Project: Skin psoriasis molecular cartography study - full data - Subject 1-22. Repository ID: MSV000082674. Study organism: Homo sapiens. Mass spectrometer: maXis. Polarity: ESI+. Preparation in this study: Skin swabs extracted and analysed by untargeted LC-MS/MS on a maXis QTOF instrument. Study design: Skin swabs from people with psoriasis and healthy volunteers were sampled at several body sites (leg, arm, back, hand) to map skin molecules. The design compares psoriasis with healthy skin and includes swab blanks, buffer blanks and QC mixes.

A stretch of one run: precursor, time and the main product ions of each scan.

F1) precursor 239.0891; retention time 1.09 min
105.0390 537
113.1396 528
120.0836 388
133.0924 669
153.8745 297
163.0737 380
215.1420 570
221.1907 495
239.0911 999

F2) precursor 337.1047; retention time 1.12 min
128.0294 270
153.1282 321
200.0412 304
210.1530 247
295.0366 161
307.0636 230
322.1043 299
337.1004 999

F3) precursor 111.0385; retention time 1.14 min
83.0507 461
85.0225 84
87.0026 126
88.0217 999
90.0174 133
99.0138 559
99.1164 112

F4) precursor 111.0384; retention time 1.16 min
79.0120 372
87.0016 441
88.0236 743
96.0062 891
97.0276 821
99.0155 999
100.1204 302

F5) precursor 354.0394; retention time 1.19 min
95.0619 999
114.0952 745
140.0757 967
158.0826 412
168.9201 603
184.0979 904
239.0859 745
283.1158 888
294.8828 492
309.0243 634
310.0211 603
311.0405 872
333.9492 571
337.0187 999

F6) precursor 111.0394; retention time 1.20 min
87.0044 746
87.0750 164
88.0199 759
97.0081 658
97.0304 999
99.0135 607

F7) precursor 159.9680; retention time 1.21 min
88.9305 341
115.0741 311
123.0821 262
126.0441 512
127.0796 347
141.0904 274
141.9553 323
142.0922 396
143.0654 335
159.9693 999

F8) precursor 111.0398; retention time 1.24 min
74.9810 584
77.9659 649
79.0173 999
87.0027 843
88.0237 830
99.0105 973

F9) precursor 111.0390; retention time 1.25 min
79.0173 574
87.0056 999
88.0199 509
96.0062 157
97.0237 574
99.0116 583
111.0391 509

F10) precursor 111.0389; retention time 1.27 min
74.9759 271
77.9957 437
87.0050 496
88.0311 384
89.0243 397
91.0275 404
97.0296 999
99.0155 476
107.0184 357

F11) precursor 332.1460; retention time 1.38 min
76.0556 266
105.0288 292
149.0602 999
151.0369 319
162.9333 175
179.1071 239
183.1470 175
226.2214 128
233.1325 181
234.0714 276
267.9121 229
285.9528 367
297.1676 351
315.1138 319

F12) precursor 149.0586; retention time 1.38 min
97.0081 444
113.9593 354
118.0077 90
124.9862 520
130.0368 437
130.0517 347
130.9725 375
131.9755 381
149.0619 999

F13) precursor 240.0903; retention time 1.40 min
105.0349 605
109.0993 832
141.1246 711
163.0754 636
163.9983 696
164.0695 166
179.0618 605
183.1012 621
187.1476 242
205.1255 908
225.1969 999

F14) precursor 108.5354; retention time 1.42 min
98.0190 438
98.5120 999
98.5334 122

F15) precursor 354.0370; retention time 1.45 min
97.0629 428
129.9825 469
141.9974 489
154.0051 387
167.0444 377
203.1034 510
215.0981 754
267.0464 999
292.9334 673
311.0476 550
312.0265 581
317.0258 377
331.2157 367
335.0146 622

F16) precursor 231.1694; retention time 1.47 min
81.0662 309
86.0983 999
132.0988 676
135.0789 823
178.1188 353
184.1115 749
190.8811 852
205.0402 793
207.0549 632
213.1172 749
215.0107 558
215.0923 676
231.1678 793

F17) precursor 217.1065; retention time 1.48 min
97.0962 213
103.0457 197
143.0869 217
155.0715 395
173.0811 391
181.0840 229
183.0975 237
199.0891 170
201.1110 209
217.1097 999

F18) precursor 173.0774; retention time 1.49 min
99.0413 522
111.0810 623
114.0867 999
119.0900 586
129.0526 715
137.0942 559
155.0678 385
155.1025 403
173.0769 293

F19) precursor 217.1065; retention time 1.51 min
85.0629 770
95.9712 742
101.0596 757
111.0424 642
127.0819 770
155.0827 913
163.1289 999
165.0822 699
173.0063 556
173.0795 542
183.0989 813
190.9498 500

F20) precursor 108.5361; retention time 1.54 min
87.0019 745
88.0200 420
89.5052 159
98.5140 999
99.3878 182

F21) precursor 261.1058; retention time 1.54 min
86.1038 808
130.0551 837
136.0720 720
171.0196 705
191.1367 896
216.0790 661
225.1076 588
227.1713 896
234.0624 690
241.9874 999
243.1329 632
244.1712 646
245.0906 602
258.1021 617

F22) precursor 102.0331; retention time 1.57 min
88.0218 999
97.0255 762

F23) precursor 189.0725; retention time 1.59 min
84.9620 568
116.0079 684
118.0617 526
125.0973 410
125.9861 463
131.9755 515
144.0794 442
146.0593 999
149.0402 484
151.1322 316
162.0085 725
167.9758 421
170.0615 610
171.1001 442

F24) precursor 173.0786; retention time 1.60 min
93.0605 468
94.0624 513
97.0628 513
114.0923 999
119.9549 108
156.9150 414
173.0784 882

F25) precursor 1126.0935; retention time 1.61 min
189.0740 352
205.0953 999
207.0633 301
249.0610 442
304.9767 250
637.0369 352
667.1486 365
900.4689 288
913.5626 359
917.8036 256
922.0082 250
922.1027 224
944.0117 263
1063.4482 314

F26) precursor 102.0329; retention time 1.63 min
79.0225 402
81.0142 337
88.0239 999
100.0351 455

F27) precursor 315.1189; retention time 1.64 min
114.0845 338
141.0655 469
149.0555 999
152.9411 338
198.1307 393
210.0807 407
210.9055 289
223.0629 351
248.9041 303
263.0823 303
274.9172 358
296.0786 241
298.9142 324
301.0317 117

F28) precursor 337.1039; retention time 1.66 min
86.0964 189
109.0599 204
125.0929 234
156.9972 207
167.0547 204
224.0975 166
276.0293 177
294.0027 192
296.1267 177
309.0418 173
319.1247 222
328.0215 177
331.2157 264
337.1075 999

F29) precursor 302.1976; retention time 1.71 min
88.0741 943
111.1146 661
130.0528 816
152.0557 676
166.9778 633
169.0547 619
182.0807 999
217.0796 520
219.0112 520
267.1222 647
279.0699 450
283.1730 661
283.2566 900
288.2672 915

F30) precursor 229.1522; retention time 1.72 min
114.0888 451
115.0954 433
116.0686 999
117.9602 424
118.0855 981
149.0682 557
150.0588 442
178.0843 415
193.1233 389
197.1025 548
210.1471 415
211.0097 477
211.1252 407
213.0156 442

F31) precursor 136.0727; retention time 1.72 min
99.0412 197
109.0682 364
136.0710 999

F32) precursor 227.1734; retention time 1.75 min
82.0230 106
105.0328 175
114.0906 999
115.0927 300
116.0678 206
118.0898 362
122.9674 244
123.0424 237
141.9571 237
149.0589 780
163.9422 400
183.1087 343
209.1885 244
227.1701 362

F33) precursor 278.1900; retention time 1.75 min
107.0842 302
111.0411 339
149.1323 284
181.0465 265
225.1462 117
226.8586 333
229.1219 296
233.0656 210
234.1382 234
243.1606 426
261.1288 240
274.1630 278
275.6958 284
278.1865 999

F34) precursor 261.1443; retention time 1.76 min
86.0946 401
88.0367 462
97.0982 379
125.0974 416
127.0752 340
132.1011 757
132.1217 605
197.1305 401
198.1122 999
225.1434 333
233.0325 348
243.1251 416
249.0582 386
261.1407 500

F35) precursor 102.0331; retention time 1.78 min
88.0237 999
97.0297 464

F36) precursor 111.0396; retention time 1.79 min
77.9975 999
87.0037 898
88.0051 784
88.0181 936
92.9476 493
96.0083 645
97.0296 873
97.0845 316
99.0137 873
99.1126 215
105.0106 784
111.0434 430

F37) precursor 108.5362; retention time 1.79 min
78.0010 985
87.0027 999
96.0083 585
99.0097 856

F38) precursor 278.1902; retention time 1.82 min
104.0532 500
110.0724 541
120.0139 541
165.0566 383
167.0908 408
176.0317 383
191.0570 500
227.0984 475
234.1384 450
237.0708 575
241.1006 500
251.0229 566
261.1580 475
278.1874 999

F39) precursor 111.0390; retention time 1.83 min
87.0045 826
96.0121 851
99.0123 999

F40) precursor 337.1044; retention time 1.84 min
153.0643 362
161.1115 355
203.0780 255
216.1375 261
224.8989 550
226.1049 261
227.1044 456
251.8519 449
257.2437 295
258.1788 456
316.1700 309
321.2664 362
335.2294 369
337.1049 999

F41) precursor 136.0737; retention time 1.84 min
104.0268 440
136.0712 999

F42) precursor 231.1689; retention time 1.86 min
86.0983 435
109.0974 615
117.0703 666
132.1012 717
147.1098 640
152.0428 781
163.9755 397
180.0182 819
212.1375 563
213.1115 871
213.9219 756
215.0924 756
215.1274 397
231.1676 999

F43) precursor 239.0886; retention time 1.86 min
105.0339 412
106.0336 374
127.0796 470
155.0753 303
179.0593 387
181.0439 297
190.0690 303
195.1232 586
203.0950 200
205.1143 309
217.0239 303
237.1106 297
239.0861 999

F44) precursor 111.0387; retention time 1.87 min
87.0064 775
99.0096 850
100.0290 999
111.0391 343

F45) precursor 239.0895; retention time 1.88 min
99.0452 484
105.0369 371
119.0184 377
125.1285 207
203.1289 333
239.0880 999

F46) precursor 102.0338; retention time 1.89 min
83.0833 690
88.0255 999
97.0316 809

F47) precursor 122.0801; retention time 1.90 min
88.0224 999
88.0777 228
90.9232 196
94.8972 424
99.9971 76
100.0309 411
101.1175 424
111.0411 639
119.0293 335
122.0809 493

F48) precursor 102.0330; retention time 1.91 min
79.0173 524
88.0236 999
97.0275 682

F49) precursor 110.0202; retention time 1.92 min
91.0256 999
99.0135 611
99.0927 319
107.9500 444

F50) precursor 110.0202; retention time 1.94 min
87.0035 984
99.0127 999
100.0926 333
110.0212 753

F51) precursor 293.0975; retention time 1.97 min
115.0570 426
120.0835 726
129.1045 657
132.0638 755
160.0575 797
161.0615 391
177.1014 356
227.0264 377
234.9389 447
240.1291 398
250.9911 587
257.1000 475
275.1448 384
293.1014 999

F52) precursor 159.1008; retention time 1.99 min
86.0908 953
95.0832 753
97.9659 860
113.9593 599
125.0617 860
125.1062 999
133.0648 630
141.0888 938
143.1082 768

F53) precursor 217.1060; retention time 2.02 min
80.9160 214
99.0472 182
107.0822 200
113.0888 189
114.1016 171
129.0527 247
155.0741 280
173.0788 229
181.1226 269
183.1007 999
183.1391 211
192.9632 203
201.1139 182
217.1047 770

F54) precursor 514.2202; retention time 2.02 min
86.0301 435
148.0600 584
183.1118 421
187.1043 449
218.0531 421
239.1230 415
355.7910 557
371.8331 449
431.6931 632
441.1911 449
470.9736 435
488.2086 421
497.7292 462
505.2212 999

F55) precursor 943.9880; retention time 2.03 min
258.1181 331
267.1611 366
368.1508 415
435.0121 492
472.0744 415
498.5012 373
657.6329 401
662.6230 359
729.2761 380
747.9097 331
783.6042 387
813.8860 443
887.8795 345
943.9877 999

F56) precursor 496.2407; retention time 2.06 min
99.0571 358
136.0859 303
164.0519 358
185.0818 999
209.0766 298
283.1763 313
315.1528 353
317.1216 313
395.6674 338
457.7242 298
481.8385 308
485.4804 398
493.1981 432
494.4969 308

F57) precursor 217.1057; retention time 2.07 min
84.0794 186
129.0527 199
139.0753 177
144.0803 231
155.1023 206
162.1124 183
165.0912 241
173.0810 334
183.0999 999
184.1035 280
200.1087 180
201.1450 206
211.9697 193
217.1062 960

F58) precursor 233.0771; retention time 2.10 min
95.0444 473
123.0800 303
132.0714 357
153.9558 392
155.0697 660
167.9604 241
173.0821 999
197.1137 330
199.1003 321
208.9529 375
211.9435 446
215.1273 241
217.1067 669
233.0769 937

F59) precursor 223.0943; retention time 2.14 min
117.0917 186
132.0759 158
149.0984 161
158.1076 208
159.0063 122
159.9678 244
168.0376 147
181.1187 132
183.0905 197
192.9658 165
194.9370 132
200.1282 236
211.0674 211
223.0960 999

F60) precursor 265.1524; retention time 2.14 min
99.0432 351
99.0768 357
101.9648 569
103.0497 370
104.0534 483
118.0877 443
120.0782 999
139.0399 404
144.8471 417
187.0735 351
191.1035 311
231.0996 370
242.1789 562
265.1514 622

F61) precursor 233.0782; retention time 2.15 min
97.0257 315
117.0895 276
140.0074 320
192.0528 300
199.0890 241
205.0174 310
215.0689 226
216.1615 261
217.1099 999
217.1409 310
218.1099 241
218.8933 482
225.9822 300
233.0767 537

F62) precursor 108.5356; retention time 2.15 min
87.0129 266
88.5148 316
90.9478 154
97.5139 92
98.0151 246
98.5112 999
98.5966 196

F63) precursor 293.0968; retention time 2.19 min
98.0662 857
123.0436 615
136.0725 807
139.0391 585
140.0379 706
151.0368 656
160.0576 867
169.0570 635
187.0442 575
192.0748 787
205.0827 575
209.1194 615
242.1510 767
276.1834 999

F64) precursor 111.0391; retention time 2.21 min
87.0063 483
88.0254 556
94.0643 242
99.0107 999
99.9732 129
111.0431 362

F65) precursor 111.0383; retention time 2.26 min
90.5217 492
98.5127 999
99.0115 388
99.5292 485
100.1164 278
100.3114 236
107.5187 638

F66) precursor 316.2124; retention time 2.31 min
102.0902 839
103.0598 216
123.0953 282
123.1125 377
149.0587 347
159.1141 200
185.0864 301
191.0695 197
195.0841 256
197.0841 197
252.1451 220
281.1000 377
283.1593 233
316.2119 999

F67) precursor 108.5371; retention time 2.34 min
97.5139 465
98.5131 999
98.6064 232
98.6242 287
99.5404 225

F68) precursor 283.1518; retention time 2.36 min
149.0596 250
167.1446 310
185.0324 240
187.0933 245
197.1248 213
209.1109 245
211.1050 213
223.1611 213
229.1431 227
231.1486 231
265.1395 199
267.1542 213
272.0966 296
283.1498 999

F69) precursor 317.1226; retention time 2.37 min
86.0946 315
139.0717 364
147.0760 325
149.0572 504
157.0970 330
178.0605 373
195.0621 504
196.0740 354
197.0754 582
204.0799 349
219.0611 398
263.0882 369
281.1002 999
286.9286 461

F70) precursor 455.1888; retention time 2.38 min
92.1233 121
120.0814 144
140.0710 153
169.1295 128
220.1039 174
226.1377 133
239.0892 999
240.0931 155
241.1395 140
247.1355 128
253.1090 135
267.1174 130
313.1232 123
453.2141 133

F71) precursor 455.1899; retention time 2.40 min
82.9456 76
102.0552 75
169.1295 81
179.1364 75
237.1043 79
239.0880 999
240.0935 230
241.1380 230
248.1145 113
269.1239 81
269.1467 71
294.9613 87
339.0728 81
447.7330 95

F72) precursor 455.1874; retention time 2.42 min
90.9270 78
93.0433 69
167.0791 75
196.9518 93
232.1289 80
239.0890 999
240.0906 96
241.1377 108
243.1297 66
268.1595 69
268.9805 75
280.1401 68
364.1109 73
383.8815 69

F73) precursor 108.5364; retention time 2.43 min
89.5597 114
90.5218 84
98.5109 999
104.7946 48

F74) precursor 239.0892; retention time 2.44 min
113.0571 40
115.9587 44
120.0858 67
163.0838 50
163.1162 52
188.0681 56
205.0887 50
217.0152 45
217.1528 44
220.1364 53
221.0488 46
223.0958 46
223.1315 87
239.0895 999

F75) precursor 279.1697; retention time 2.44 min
86.1020 222
88.8687 360
95.0484 255
120.0796 999
126.0665 217
132.0989 255
155.0803 247
158.9989 234
183.1445 268
189.0673 238
222.0874 263
233.1360 268
239.0851 364
243.2073 226

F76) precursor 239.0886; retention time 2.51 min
90.9478 53
95.0483 53
112.1542 64
121.0614 67
121.0986 41
157.0770 62
167.0906 56
169.0467 53
175.7916 63
180.1329 79
203.1714 52
206.0463 54
221.1580 53
239.0890 999

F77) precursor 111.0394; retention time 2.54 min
93.0701 447
97.0295 522
99.0128 999

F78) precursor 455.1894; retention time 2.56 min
110.0704 78
162.0742 90
182.0563 94
187.0742 79
216.0730 98
229.1520 78
239.0900 999
240.0943 270
257.0969 84
313.1230 86
326.1842 92
369.1390 98
391.1395 76
451.4804 102

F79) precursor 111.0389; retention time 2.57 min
79.0173 756
89.0393 284
93.0701 500
96.0081 999
99.0085 850
105.0104 783

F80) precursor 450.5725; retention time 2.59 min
86.0964 749
136.0741 621
155.8138 418
217.1073 999
229.1546 500
234.1402 418
239.1093 430
299.1344 430
321.6759 418
348.1876 395
365.7056 465
407.2041 424
443.6619 441
444.9903 511

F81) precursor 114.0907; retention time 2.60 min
81.9743 118
114.0903 999

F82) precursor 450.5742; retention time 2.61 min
86.0926 999
120.0790 707
130.0503 467
139.1195 532
217.1111 649
229.1668 454
233.0806 610
234.1310 798
237.1316 467
239.1225 441
259.1151 422
265.1150 428
267.1574 441
307.1188 415

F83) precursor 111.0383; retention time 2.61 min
96.0100 929
99.0114 193
111.0389 999

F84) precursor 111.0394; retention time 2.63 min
87.0007 769
97.0273 999
99.0094 871
99.9057 179
100.0329 974
102.0317 961

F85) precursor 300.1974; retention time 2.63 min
86.0982 733
95.0851 467
183.0986 467
193.1371 992
202.1073 783
218.1410 453
239.0846 431
240.0891 568
246.1301 553
249.1521 439
258.0796 474
276.0910 690
283.0456 640
300.1989 999

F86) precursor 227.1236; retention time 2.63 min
99.0432 546
121.0636 504
127.0818 646
133.0992 823
148.0830 512
151.1063 638
182.1181 630
187.0416 579
191.0404 772
191.1091 688
209.1576 512
210.1529 479
211.1281 495
227.1230 999

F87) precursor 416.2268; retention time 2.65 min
89.0600 230
93.0721 220
123.1131 333
179.0620 234
194.0610 241
202.1082 227
205.0943 377
216.1230 637
217.1234 541
239.1106 234
244.1444 227
272.1590 230
284.1874 267
416.2259 999

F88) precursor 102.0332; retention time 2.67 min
79.0138 959
85.0647 546
88.0244 999

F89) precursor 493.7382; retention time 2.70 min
134.0965 678
140.1111 816
253.1018 999
267.1589 861
277.1294 980
279.1746 669
287.0534 660
307.1075 752
338.1112 733
399.2345 697
437.1876 660
448.2006 678
470.2665 733
489.2372 742

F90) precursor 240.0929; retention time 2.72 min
121.1184 243
123.0800 224
135.0882 193
163.0756 228
171.1080 232
180.0609 247
182.0216 243
199.0920 204
208.0889 255
210.0377 228
225.1137 201
226.0361 208
228.0581 266
240.0929 999

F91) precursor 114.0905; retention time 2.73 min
104.0045 168
114.0895 999
